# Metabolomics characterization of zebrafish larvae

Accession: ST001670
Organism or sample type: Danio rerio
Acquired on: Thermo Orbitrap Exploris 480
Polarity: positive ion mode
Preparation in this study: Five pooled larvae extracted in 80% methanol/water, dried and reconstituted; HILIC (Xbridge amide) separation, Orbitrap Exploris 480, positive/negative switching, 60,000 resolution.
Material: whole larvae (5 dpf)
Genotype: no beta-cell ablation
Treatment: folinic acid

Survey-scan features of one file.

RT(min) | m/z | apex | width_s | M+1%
2.62 | 888.560 | 3.5e5 | 9 | -
2.62 | 732.553 | 1.5e5 | 7 | 51
2.62 | 557.174 | 1.3e5 | 11 | -
2.62 | 581.240 | 1.2e5 | 5 | 57
2.62 | 271.119 | 9.0e4 | 7 | -
2.63 | 101.071 | 1.6e5 | 3 | -
2.63 | 336.326 | 1.3e5 | 18 | -
2.63 | 83.060 | 1.1e5 | 7 | -
2.64 | 158.117 | 4.8e5 | 9 | -
2.64 | 354.337 | 3.6e5 | 9 | 30
2.64 | 276.181 | 1.0e5 | 14 | -
2.64 | 315.228 | 7.9e4 | 4 | -
2.65 | 877.563 | 4.0e5 | 9 | -
2.65 | 556.174 | 3.9e5 | 11 | -
2.65 | 446.095 | 2.2e5 | 5 | -
2.65 | 211.133 | 1.9e5 | 30 | -
2.65 | 373.098 | 1.8e5 | 11 | -
2.65 | 241.143 | 1.6e5 | 24 | -
2.65 | 343.205 | 1.0e5 | 9 | -
2.65 | 663.454 | 1.0e5 | 43 | -
2.65 | 346.259 | 8.5e4 | 11 | -
2.65 | 336.253 | 7.6e4 | 3 | -
2.65 | 706.540 | 7.5e4 | 5 | -
2.65 | 558.172 | 7.0e4 | 7 | -
2.66 | 255.997 | 6.6e5 | 16 | -
2.66 | 387.079 | 4.7e5 | 4 | -
2.66 | 599.503 | 3.6e5 | 9 | 48
2.66 | 577.519 | 3.4e5 | 26 | -
2.66 | 346.332 | 3.2e5 | 13 | 37
2.66 | 87.625 | 3.0e5 | 9 | -
2.66 | 355.070 | 2.6e5 | 12 | -
2.66 | 791.628 | 2.5e5 | 22 | 20
2.66 | 92.950 | 2.5e5 | 3 | -
2.66 | 852.560 | 2.5e5 | 8 | 52
2.66 | 859.531 | 2.1e5 | 11 | -
2.66 | 270.206 | 2.1e5 | 5 | -
2.66 | 265.253 | 2.0e5 | 4 | -
2.66 | 575.504 | 2.0e5 | 8 | 32
2.66 | 100.287 | 2.0e5 | 8 | -
2.66 | 767.564 | 1.9e5 | 12 | 24
2.66 | 188.165 | 1.8e5 | 4 | -
2.66 | 613.640 | 1.7e5 | 16 | -
2.66 | 804.687 | 1.6e5 | 17 | -
2.66 | 311.233 | 1.3e5 | 5 | -
2.66 | 584.258 | 1.3e5 | 6 | -
2.66 | 746.569 | 1.3e5 | 10 | 54
2.66 | 748.585 | 1.1e5 | 7 | -
2.66 | 300.117 | 1.1e5 | 5 | -
2.66 | 295.212 | 1.1e5 | 4 | -
2.66 | 273.135 | 1.0e5 | 15 | -
2.66 | 331.129 | 1.0e5 | 3 | -
2.66 | 82.048 | 9.8e4 | 103 | -
2.66 | 760.513 | 9.7e4 | 9 | 39
2.66 | 365.346 | 9.5e4 | 14 | -
2.66 | 341.153 | 9.2e4 | 9 | -
2.66 | 95.086 | 9.2e4 | 27 | -
2.66 | 848.543 | 9.2e4 | 10 | -
2.66 | 100.399 | 9.1e4 | 9 | -
2.66 | 833.713 | 8.9e4 | 12 | -
2.66 | 720.556 | 8.8e4 | 7 | 73
2.66 | 270.279 | 8.8e4 | 5 | -
2.66 | 680.480 | 8.7e4 | 18 | -
2.66 | 803.684 | 8.2e4 | 14 | -
2.66 | 243.207 | 8.0e4 | 3 | -
2.66 | 391.342 | 7.8e4 | 8 | -
2.66 | 746.607 | 7.6e4 | 16 | -
2.66 | 170.154 | 7.5e4 | 3 | -
2.66 | 308.294 | 7.1e4 | 5 | -
2.66 | 285.170 | 7.1e4 | 7 | -
2.67 | 193.159 | 1.9e5 | 5 | -
2.67 | 144.138 | 1.3e5 | 5 | -
2.67 | 175.148 | 1.2e5 | 5 | -
2.67 | 750.537 | 1.2e5 | 21 | 39
2.67 | 554.238 | 1.1e5 | 4 | -
2.67 | 169.076 | 8.8e4 | 6 | -
2.67 | 334.222 | 8.7e4 | 4 | -
2.67 | 682.540 | 8.3e4 | 44 | -
2.67 | 749.532 | 8.1e4 | 15 | -
2.67 | 254.160 | 8.1e4 | 4 | -
2.68 | 408.369 | 2.1e5 | 10 | 30
2.68 | 862.632 | 2.0e5 | 26 | -
2.68 | 356.265 | 1.9e5 | 5 | -
2.68 | 450.270 | 1.9e5 | 4 | -
2.68 | 209.154 | 1.5e5 | 11 | -
2.68 | 302.132 | 1.1e5 | 4 | -
2.68 | 156.077 | 1.1e5 | 9 | -
2.68 | 612.637 | 1.0e5 | 14 | -
2.68 | 834.717 | 9.6e4 | 15 | -
2.68 | 163.148 | 7.1e4 | 7 | -
2.70 | 364.342 | 4.3e5 | 10 | -
2.70 | 806.694 | 4.1e5 | 17 | -
2.70 | 766.561 | 3.7e5 | 16 | -
2.70 | 805.690 | 3.4e5 | 15 | -
2.70 | 878.575 | 3.3e5 | 10 | 59
2.70 | 284.170 | 3.2e5 | 5 | -
2.70 | 198.185 | 3.2e5 | 5 | -
2.70 | 347.316 | 2.7e5 | 9 | 22
2.70 | 614.643 | 2.7e5 | 16 | -
2.70 | 862.559 | 2.4e5 | 7 | 51
2.70 | 211.169 | 2.3e5 | 6 | -
2.70 | 191.081 | 2.1e5 | 9 | -
2.70 | 789.664 | 1.8e5 | 18 | -
2.70 | 601.519 | 1.8e5 | 10 | 45
2.70 | 240.144 | 1.7e5 | 6 | -
2.70 | 352.090 | 1.5e5 | 4 | -
2.70 | 180.174 | 1.4e5 | 5 | -
2.70 | 400.291 | 1.2e5 | 7 | -
2.70 | 861.546 | 1.2e5 | 13 | -
2.70 | 298.186 | 1.1e5 | 5 | -
2.70 | 235.133 | 1.1e5 | 12 | -
2.70 | 890.574 | 1.1e5 | 17 | -
2.70 | 540.199 | 1.1e5 | 6 | -
2.70 | 222.052 | 1.0e5 | 7 | -
2.70 | 266.173 | 9.3e4 | 3 | -
2.70 | 538.244 | 9.1e4 | 8 | -
2.70 | 353.187 | 9.0e4 | 7 | -
2.70 | 889.651 | 8.7e4 | 21 | -
2.70 | 818.655 | 7.8e4 | 18 | -
2.70 | 320.316 | 7.6e4 | 9 | -
2.70 | 317.196 | 7.0e4 | 4 | -
2.71 | 328.197 | 1.2e5 | 5 | -
2.71 | 223.117 | 1.2e5 | 5 | -
2.71 | 195.123 | 9.5e4 | 16 | -
2.72 | 386.117 | 4.9e5 | 4 | 17
2.72 | 279.170 | 1.8e5 | 8 | -
2.72 | 452.395 | 1.4e5 | 10 | -
2.72 | 344.073 | 1.1e5 | 4 | -
2.72 | 372.223 | 8.0e4 | 3 | -
2.72 | 112.051 | 7.3e4 | 19 | -
2.73 | 319.140 | 3.1e5 | 5 | -
2.73 | 891.579 | 7.1e4 | 10 | -
2.74 | 329.189 | 4.4e5 | 8 | 32
2.74 | 272.132 | 3.7e5 | 15 | -
2.74 | 301.212 | 2.2e5 | 4 | -
2.74 | 294.101 | 2.0e5 | 5 | -
2.74 | 436.254 | 1.4e5 | 3 | -
2.74 | 526.244 | 1.3e5 | 7 | 39
2.74 | 394.099 | 1.3e5 | 3 | -
2.74 | 237.170 | 1.2e5 | 5 | -
2.74 | 411.126 | 1.1e5 | 3 | -
2.74 | 285.199 | 1.1e5 | 8 | -
2.74 | 496.421 | 1.1e5 | 10 | -
2.74 | 376.233 | 7.8e4 | 4 | -
2.74 | 265.180 | 7.4e4 | 6 | -
2.75 | 816.647 | 5.6e5 | 22 | 49
2.75 | 146.980 | 3.6e5 | 17 | -
2.75 | 87.625 | 3.2e5 | 7 | -
2.75 | 478.310 | 2.0e5 | 5 | 33
2.75 | 442.328 | 1.5e5 | 3 | -
2.75 | 888.647 | 1.5e5 | 14 | -
2.75 | 87.736 | 1.4e5 | 18 | -
2.75 | 314.179 | 1.4e5 | 8 | -
2.75 | 331.225 | 1.2e5 | 7 | -
2.75 | 416.254 | 1.0e5 | 17 | -
2.75 | 229.191 | 1.0e5 | 4 | -
2.75 | 242.175 | 8.2e4 | 9 | -
2.76 | 193.143 | 6.4e5 | 5 | 12
2.76 | 92.950 | 3.4e5 | 11 | -
2.76 | 210.170 | 2.1e5 | 5 | -
2.76 | 256.191 | 1.8e5 | 3 | -
2.76 | 93.062 | 1.5e5 | 8 | -
2.76 | 792.577 | 1.4e5 | 14 | 59
2.76 | 578.523 | 1.3e5 | 31 | -
2.76 | 796.512 | 1.3e5 | 5 | -
2.76 | 808.548 | 1.3e5 | 9 | 60
2.76 | 297.036 | 1.2e5 | 3 | -
2.76 | 503.206 | 1.2e5 | 6 | 28
2.76 | 313.075 | 1.1e5 | 10 | -
2.76 | 210.185 | 1.1e5 | 7 | -
2.76 | 218.139 | 1.1e5 | 5 | -
2.76 | 186.112 | 1.1e5 | 5 | -
2.76 | 842.664 | 9.3e4 | 24 | -
2.76 | 800.616 | 8.6e4 | 20 | -
2.76 | 332.189 | 7.6e4 | 5 | -
2.78 | 259.154 | 6.1e5 | 4 | 17
2.78 | 750.471 | 5.7e5 | 5 | 42
2.78 | 294.191 | 2.8e5 | 3 | -
2.78 | 472.281 | 2.6e5 | 5 | 30
2.78 | 277.165 | 2.4e5 | 4 | -
2.78 | 215.128 | 2.4e5 | 5 | -
2.78 | 388.227 | 2.3e5 | 7 | -
2.78 | 174.149 | 2.3e5 | 5 | -
2.78 | 724.455 | 2.2e5 | 5 | 55
2.78 | 416.155 | 2.1e5 | 4 | -
2.78 | 294.155 | 2.0e5 | 5 | -
2.78 | 307.071 | 1.7e5 | 4 | -
2.78 | 313.085 | 1.5e5 | 3 | -
2.78 | 556.254 | 1.5e5 | 5 | -
2.78 | 532.312 | 1.1e5 | 4 | -
2.78 | 596.127 | 9.9e4 | 3 | -
2.78 | 653.427 | 9.0e4 | 5 | -
2.78 | 156.138 | 8.2e4 | 5 | -
2.78 | 448.244 | 7.6e4 | 5 | -
2.78 | 280.049 | 7.6e4 | 3 | -
2.78 | 149.023 | 7.4e4 | 15 | -
2.78 | 768.481 | 7.2e4 | 4 | -
2.79 | 342.249 | 1.9e5 | 5 | -
2.79 | 305.153 | 1.3e5 | 3 | -
2.79 | 338.217 | 1.3e5 | 3 | -
2.79 | 722.439 | 1.3e5 | 5 | 55
